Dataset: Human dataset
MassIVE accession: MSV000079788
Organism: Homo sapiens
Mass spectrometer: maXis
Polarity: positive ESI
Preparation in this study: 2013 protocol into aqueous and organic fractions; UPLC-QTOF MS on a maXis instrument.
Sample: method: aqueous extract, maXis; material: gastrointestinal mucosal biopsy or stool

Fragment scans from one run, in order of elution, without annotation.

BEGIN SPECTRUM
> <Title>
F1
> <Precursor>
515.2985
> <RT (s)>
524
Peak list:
m=104.104;h=33.6  m=146.976;h=20.1  m=162.939;h=5.9
m=180.950;h=4.0  m=184.067;h=4.9  m=240.094;h=3.9
m=313.265;h=22.1  m=314.266;h=4.4  m=415.209;h=4.0
m=449.185;h=3.5  m=459.234;h=100.0  m=460.237;h=8.4
m=478.251;h=4.0  m=478.313;h=9.4
END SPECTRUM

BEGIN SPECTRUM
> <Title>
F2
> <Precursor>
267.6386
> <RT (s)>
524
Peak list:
m=98.979;h=28.6  m=104.102;h=48.5  m=112.991;h=48.2
m=118.917;h=100.0  m=124.998;h=33.6  m=135.918;h=29.4
m=136.055;h=33.6  m=136.926;h=75.6  m=154.935;h=62.2
m=162.940;h=99.5  m=184.065;h=50.7  m=188.924;h=28.9
m=192.955;h=48.2  m=228.966;h=28.3
END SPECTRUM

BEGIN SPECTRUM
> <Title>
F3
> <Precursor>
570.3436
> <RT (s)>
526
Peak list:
m=104.104;h=21.6  m=122.055;h=5.2  m=124.996;h=22.1
m=184.069;h=100.0  m=185.071;h=11.2  m=339.286;h=6.5
m=363.283;h=6.4  m=385.262;h=7.0  m=387.278;h=6.3
m=509.253;h=24.8  m=510.253;h=11.3  m=511.260;h=5.7
m=552.329;h=7.8  m=570.346;h=6.7
END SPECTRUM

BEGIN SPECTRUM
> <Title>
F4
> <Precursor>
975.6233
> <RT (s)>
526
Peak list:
m=104.104;h=27.1  m=120.077;h=14.8  m=129.100;h=7.5
m=136.071;h=8.4  m=184.069;h=40.6  m=226.117;h=7.2
m=242.146;h=9.2  m=339.279;h=11.5  m=478.317;h=7.5
m=496.330;h=100.0  m=497.335;h=34.3  m=498.334;h=6.6
m=519.313;h=6.1  m=522.343;h=8.5
END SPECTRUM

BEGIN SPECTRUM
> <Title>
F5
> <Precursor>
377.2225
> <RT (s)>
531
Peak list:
m=56.951;h=8.3  m=109.097;h=9.3  m=124.997;h=21.4
m=128.011;h=7.4  m=154.119;h=7.9  m=166.060;h=7.7
m=184.070;h=100.0  m=185.078;h=13.4  m=198.143;h=8.1
m=210.151;h=8.8  m=212.116;h=6.1  m=257.223;h=7.6
m=330.242;h=6.5  m=366.170;h=6.3
END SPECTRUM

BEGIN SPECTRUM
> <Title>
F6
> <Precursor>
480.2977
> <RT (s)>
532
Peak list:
m=95.082;h=2.8  m=109.096;h=2.3  m=121.097;h=2.8
m=135.113;h=3.5  m=149.128;h=2.0  m=155.005;h=4.8
m=173.015;h=2.7  m=216.058;h=1.8  m=265.245;h=3.5
m=308.286;h=16.4  m=309.289;h=3.8  m=339.281;h=100.0
m=340.284;h=20.5  m=341.286;h=3.4
END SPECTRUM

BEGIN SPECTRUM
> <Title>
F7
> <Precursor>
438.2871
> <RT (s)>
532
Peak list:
m=98.982;h=1.6  m=142.021;h=1.1  m=155.006;h=6.5
m=198.043;h=1.3  m=266.277;h=100.0  m=267.280;h=19.1
m=268.283;h=2.1  m=284.286;h=24.3  m=285.290;h=6.7
m=364.252;h=8.3  m=365.255;h=1.1  m=420.274;h=5.3
m=421.282;h=1.7  m=438.288;h=8.6
END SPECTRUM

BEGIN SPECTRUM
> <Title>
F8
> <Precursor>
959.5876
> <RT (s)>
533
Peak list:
m=120.076;h=4.6  m=184.068;h=12.9  m=216.057;h=6.5
m=308.287;h=8.6  m=339.280;h=97.9  m=340.284;h=24.0
m=341.287;h=4.4  m=419.243;h=8.8  m=462.285;h=25.5
m=463.288;h=7.1  m=480.297;h=100.0  m=481.299;h=32.1
m=482.300;h=5.0  m=522.343;h=13.9
END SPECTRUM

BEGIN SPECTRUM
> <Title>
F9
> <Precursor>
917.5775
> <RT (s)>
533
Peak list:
m=120.077;h=20.0  m=129.099;h=11.4  m=266.275;h=19.0
m=284.285;h=17.2  m=308.288;h=9.3  m=339.281;h=84.6
m=340.284;h=18.9  m=419.243;h=12.9  m=420.278;h=13.1
m=438.286;h=48.8  m=439.290;h=13.7  m=462.286;h=26.6
m=480.295;h=100.0  m=481.299;h=15.5
END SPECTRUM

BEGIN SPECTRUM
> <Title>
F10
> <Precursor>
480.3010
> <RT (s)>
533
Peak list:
m=98.982;h=2.4  m=109.099;h=2.6  m=121.098;h=3.7
m=135.113;h=3.1  m=149.128;h=2.1  m=155.007;h=5.6
m=216.058;h=2.1  m=247.236;h=2.9  m=265.247;h=3.9
m=308.288;h=20.2  m=309.292;h=4.3  m=339.283;h=100.0
m=340.285;h=20.5  m=341.289;h=2.9
END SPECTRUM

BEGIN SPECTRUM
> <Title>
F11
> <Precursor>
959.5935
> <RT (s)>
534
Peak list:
m=104.104;h=8.5  m=129.100;h=7.0  m=184.068;h=22.8
m=308.290;h=7.0  m=339.283;h=74.5  m=340.287;h=25.1
m=419.241;h=8.4  m=462.288;h=18.3  m=463.293;h=8.1
m=480.299;h=100.0  m=481.301;h=26.6  m=482.305;h=6.3
m=522.344;h=69.7  m=523.347;h=15.8
END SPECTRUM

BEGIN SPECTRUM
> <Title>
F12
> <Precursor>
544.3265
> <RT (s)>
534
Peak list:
m=104.104;h=37.1  m=105.106;h=3.3  m=111.116;h=2.7
m=135.114;h=4.2  m=146.978;h=27.1  m=184.068;h=43.7
m=185.070;h=2.7  m=339.282;h=16.2  m=340.288;h=5.4
m=363.281;h=3.1  m=485.254;h=100.0  m=486.258;h=29.9
m=487.260;h=6.3  m=544.326;h=19.9
END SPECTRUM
